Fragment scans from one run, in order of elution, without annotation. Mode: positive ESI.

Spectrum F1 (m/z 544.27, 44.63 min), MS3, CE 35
413.258; 100 / 526.188; 83 / 342.117; 45 / 498.246; 41 / 431.194; 37 / 351.247; 31 / 516.330; 31 / 379.019; 24 /
499.107; 13 / 314.161; 12 / 412.657; 12 / 385.220; 11 / 282.313; 11 / 397.200; 8 / 238.056; 7 / 322.992; 6 /
369.083; 4 / 501.354; 4 / 376.215; 4

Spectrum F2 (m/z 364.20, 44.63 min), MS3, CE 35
198.983; 100 / 346.168; 26 / 267.200; 19 / 171.073; 17 / 277.240; 3

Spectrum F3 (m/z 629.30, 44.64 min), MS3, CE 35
346.265; 100 / 611.164; 92 / 530.458; 73 / 459.182; 40 / 498.437; 29 / 431.351; 29 / 601.449; 22 / 612.851; 20 /
512.158; 20 / 390.332; 19 / 369.153; 17 / 566.099; 14 / 516.225; 14 / 180.093; 11 / 600.669; 11 / 551.429; 10 /
584.366; 9 / 284.258; 9 / 482.358; 9 / 277.074; 9 / 177.460; 8 / 571.418; 8 / 449.379; 6 / 555.865; 5 /
331.776; 5 / 585.648; 5 / 417.725; 5 / 231.332; 4 / 515.348; 4

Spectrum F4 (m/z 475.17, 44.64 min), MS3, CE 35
447.272; 100 / 376.240; 45 / 362.171; 35 / 430.266; 13 / 312.146; 10 / 344.332; 4

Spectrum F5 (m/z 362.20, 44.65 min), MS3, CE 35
263.041; 100 / 317.086; 51

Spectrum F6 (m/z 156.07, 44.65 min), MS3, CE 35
88.000; 100 / 137.981; 58 / 136.006; 14 / 128.055; 11 / 69.907; 7 / 68.940; 7 / 86.031; 6 / 85.010; 6 /
120.969; 6 / 99.936; 4 / 139.185; 3

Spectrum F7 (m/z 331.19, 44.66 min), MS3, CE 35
303.262; 100 / 313.228; 12 / 184.195; 6 / 287.423; 4

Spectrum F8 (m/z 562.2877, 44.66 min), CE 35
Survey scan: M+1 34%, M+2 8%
300.199; 100 / 544.217; 48 / 431.101; 31 / 526.301; 9 / 169.003; 7 / 413.155; 7 / 360.092; 4

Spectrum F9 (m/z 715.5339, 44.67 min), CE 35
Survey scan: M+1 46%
358.162; 100 / 227.020; 22 / 697.498; 14 / 583.325; 7 / 643.022; 7 / 595.484; 6 / 584.315; 6 / 455.087; 5 /
528.369; 5 / 600.329; 5 / 649.626; 5 / 696.652; 5 / 616.734; 5 / 705.925; 4 / 698.171; 4 / 513.112; 4 /
429.096; 4 / 612.799; 4 / 470.402; 4 / 567.485; 4 / 454.125; 4 / 646.622; 4 / 578.243; 4 / 657.427; 3 /
513.968; 3 / 561.407; 3 / 486.059; 3

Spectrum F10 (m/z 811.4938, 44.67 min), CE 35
736.411; 100 / 385.285; 53 / 623.359; 21 / 619.477; 13 / 718.581; 10 / 524.419; 6 / 637.625; 4 / 793.133; 4 /
506.186; 4 / 748.086; 3 / 680.549; 3 / 478.312; 3 / 427.126; 3 / 484.300; 3

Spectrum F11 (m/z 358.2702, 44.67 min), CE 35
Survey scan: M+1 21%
228.136; 100 / 227.092; 93 / 199.048; 14 / 200.150; 13

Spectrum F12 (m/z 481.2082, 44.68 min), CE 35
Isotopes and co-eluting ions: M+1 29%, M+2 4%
277.176; 100 / 249.168; 27 / 205.053; 25 / 463.399; 10 / 187.998; 6 / 186.141; 5

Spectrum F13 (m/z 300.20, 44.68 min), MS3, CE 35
168.948; 100 / 140.978; 20 / 282.268; 13 / 203.134; 8 / 187.062; 4

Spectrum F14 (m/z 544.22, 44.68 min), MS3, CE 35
526.317; 100 / 413.198; 100 / 342.149; 40 / 379.214; 38 / 351.209; 37 / 431.232; 35 / 516.339; 25 / 498.250; 20 /
499.400; 13 / 245.089; 12 / 314.338; 8 / 385.175; 7 / 237.887; 7 / 397.261; 6 / 481.404; 5 / 217.073; 5 /
403.332; 4 / 300.192; 4 / 447.491; 4 / 282.109; 4 / 323.323; 3 / 527.165; 3

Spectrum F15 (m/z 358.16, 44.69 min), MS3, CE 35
227.119; 100 / 123.599; 15 / 199.139; 14 / 340.420; 8 / 171.115; 6

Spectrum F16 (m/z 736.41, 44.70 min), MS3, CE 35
619.333; 100 / 718.264; 56 / 591.339; 43 / 623.309; 35 / 637.470; 30 / 708.370; 17 / 506.295; 15 / 690.928; 13 /
409.355; 10 / 508.268; 8 / 522.544; 8 / 478.415; 8 / 309.989; 8 / 718.909; 6 / 621.420; 6 / 540.328; 4 /
563.038; 4 / 524.430; 4 / 605.374; 4 / 594.533; 4 / 427.334; 4 / 411.196; 3 / 604.565; 3 / 381.287; 3 /
595.386; 3

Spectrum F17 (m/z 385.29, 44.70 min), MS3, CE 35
310.135; 100 / 197.060; 92 / 169.144; 26 / 189.121; 16 / 265.258; 8

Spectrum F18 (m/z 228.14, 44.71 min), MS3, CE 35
200.084; 100 / 199.094; 15

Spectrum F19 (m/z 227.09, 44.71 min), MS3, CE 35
199.132; 100

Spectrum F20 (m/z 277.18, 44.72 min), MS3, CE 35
249.075; 100 / 120.002; 9 / 260.117; 7

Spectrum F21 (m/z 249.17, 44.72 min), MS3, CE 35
186.040; 100 / 231.083; 15 / 120.001; 8 / 232.028; 6 / 213.983; 5 / 204.088; 3 / 203.176; 3

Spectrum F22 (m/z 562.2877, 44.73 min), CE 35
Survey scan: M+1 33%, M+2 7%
300.175; 100 / 544.231; 39 / 431.195; 26 / 413.149; 7 / 526.211; 7 / 168.980; 5 / 360.182; 4

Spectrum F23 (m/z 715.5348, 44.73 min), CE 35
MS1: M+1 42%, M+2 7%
697.446; 100 / 705.946; 76 / 649.319; 55 / 682.939; 48 / 649.998; 37 / 632.605; 37 / 584.283; 36 / 554.214; 33 /
583.185; 32 / 696.725; 31 / 370.351; 29 / 692.883; 27 / 615.654; 24 / 698.552; 23 / 704.247; 22 / 591.720; 22 /
670.708; 20 / 499.484; 19 / 655.489; 18 / 594.354; 18 / 689.717; 17 / 688.793; 16 / 693.630; 16 / 337.941; 16 /
503.318; 15 / 609.203; 15 / 629.024; 14 / 469.448; 14 / 600.431; 14 / 277.292; 14 / 678.639; 14 / 430.313; 14 /
677.106; 14 / 644.611; 14 / 548.532; 13 / 643.695; 13

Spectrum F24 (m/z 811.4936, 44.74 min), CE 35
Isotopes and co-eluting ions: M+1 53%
736.522; 100 / 385.335; 44 / 623.523; 29 / 718.360; 19 / 619.160; 15 / 524.363; 11 / 637.277; 9 / 793.281; 8 /
708.191; 7 / 427.406; 7 / 506.310; 6 / 754.600; 5 / 680.443; 4 / 794.356; 3

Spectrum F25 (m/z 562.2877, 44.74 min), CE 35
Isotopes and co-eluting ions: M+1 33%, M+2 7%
300.190; 100 / 544.276; 36 / 431.109; 30 / 301.267; 16 / 545.237; 15 / 432.227; 8 / 526.234; 7 / 413.188; 5 /
168.988; 5 / 360.120; 4 / 527.241; 3

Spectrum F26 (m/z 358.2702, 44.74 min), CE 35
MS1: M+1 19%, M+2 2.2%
228.008; 100 / 227.029; 91 / 199.064; 14 / 200.099; 9 / 341.128; 9 / 350.106; 5 / 242.233; 4 / 243.779; 3

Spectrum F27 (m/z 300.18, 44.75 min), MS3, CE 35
168.952; 100 / 140.957; 21 / 282.237; 9 / 203.094; 4 / 187.056; 3

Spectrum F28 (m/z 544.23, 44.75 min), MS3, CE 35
413.192; 100 / 526.252; 91 / 431.220; 39 / 379.132; 33 / 498.306; 32 / 342.078; 27 / 351.105; 23 / 516.507; 20 /
313.820; 11 / 499.181; 9 / 385.349; 7 / 238.011; 5 / 245.128; 4

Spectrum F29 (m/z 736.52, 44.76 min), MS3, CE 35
718.453; 100 / 619.296; 89 / 591.284; 51 / 623.312; 49 / 637.301; 31 / 708.587; 22 / 478.228; 20 / 522.407; 15 /
605.359; 12 / 691.566; 12 / 540.207; 8 / 621.449; 8 / 409.111; 7 / 506.450; 6 / 524.333; 6 / 310.235; 5 /
480.567; 5 / 398.931; 4 / 379.501; 4 / 395.302; 3 / 690.232; 3 / 381.174; 3

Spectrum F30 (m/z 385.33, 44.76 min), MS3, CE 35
197.033; 100 / 310.162; 68 / 188.829; 8 / 168.833; 7

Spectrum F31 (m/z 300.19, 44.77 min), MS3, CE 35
168.953; 100 / 141.020; 21 / 282.130; 11 / 203.148; 6

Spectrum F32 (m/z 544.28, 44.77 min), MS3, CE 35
526.293; 100 / 413.167; 83 / 431.178; 42 / 342.087; 32 / 379.148; 27 / 498.442; 23 / 351.233; 23 / 516.360; 22 /
314.203; 14 / 397.273; 7 / 497.810; 7 / 316.171; 5 / 238.084; 4 / 402.444; 4 / 237.342; 4 / 481.098; 4 /
360.023; 4 / 403.306; 3

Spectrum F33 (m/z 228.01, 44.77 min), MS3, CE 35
200.180; 100 / 199.369; 29 / 85.650; 4

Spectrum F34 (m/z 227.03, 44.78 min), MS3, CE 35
199.166; 100 / 180.762; 6

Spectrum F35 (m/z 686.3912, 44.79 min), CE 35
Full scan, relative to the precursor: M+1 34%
328.201; 100 / 555.223; 59 / 359.214; 39 / 427.401; 26 / 668.431; 24 / 667.619; 11 / 260.063; 10 / 669.244; 6 /
197.063; 5 / 457.334; 5 / 403.277; 4 / 439.264; 3 / 677.410; 3

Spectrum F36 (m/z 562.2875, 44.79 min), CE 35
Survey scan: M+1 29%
300.209; 100 / 544.277; 35 / 431.135; 26 / 301.299; 18 / 545.289; 15 / 432.145; 11 / 526.228; 7 / 413.174; 5 /
169.030; 5 / 527.357; 3

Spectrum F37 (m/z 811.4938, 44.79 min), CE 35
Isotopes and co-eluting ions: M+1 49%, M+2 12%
736.475; 100 / 385.370; 67 / 623.423; 34 / 619.357; 21 / 718.407; 19 / 427.246; 12 / 793.363; 9 / 762.341; 9 /
637.438; 8 / 708.468; 6 / 599.425; 6 / 552.280; 6 / 524.357; 5 / 486.492; 5 / 781.862; 5 / 769.808; 4 /
745.642; 4 / 690.479; 4 / 484.430; 4 / 749.413; 4 / 506.237; 3 / 477.969; 3 / 777.465; 3 / 393.970; 3

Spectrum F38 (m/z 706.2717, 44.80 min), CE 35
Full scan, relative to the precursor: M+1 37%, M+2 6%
541.202; 100 / 513.228; 50 / 688.417; 47 / 394.232; 35 / 495.232; 35 / 378.212; 25 / 311.190; 14 / 590.280; 11 /
523.094; 11 / 543.250; 11 / 687.579; 8 / 660.267; 8 / 313.261; 7 / 496.346; 7 / 525.190; 6 / 623.216; 5 /
683.394; 5 / 505.470; 5 / 476.798; 4 / 283.232; 4 / 559.284; 4 / 624.584; 4 / 669.339; 4 / 558.180; 3 /
262.999; 3 / 642.543; 3 / 673.455; 3

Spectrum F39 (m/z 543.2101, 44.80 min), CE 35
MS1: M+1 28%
378.078; 100 / 350.169; 43 / 525.263; 18 / 360.055; 11 / 332.103; 11 / 507.176; 8 / 479.172; 6 / 412.286; 4 /
342.089; 4 / 425.198; 4 / 524.328; 3 / 426.370; 3 / 411.375; 3

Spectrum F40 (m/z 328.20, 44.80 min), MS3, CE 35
197.044; 100 / 169.075; 19 / 310.273; 4

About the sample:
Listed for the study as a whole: food metagenome, blank sample
Acquired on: LTQ-FT (Thermo Fisher Scientific)
Sample: organism: food metagenome; food: Natto
Data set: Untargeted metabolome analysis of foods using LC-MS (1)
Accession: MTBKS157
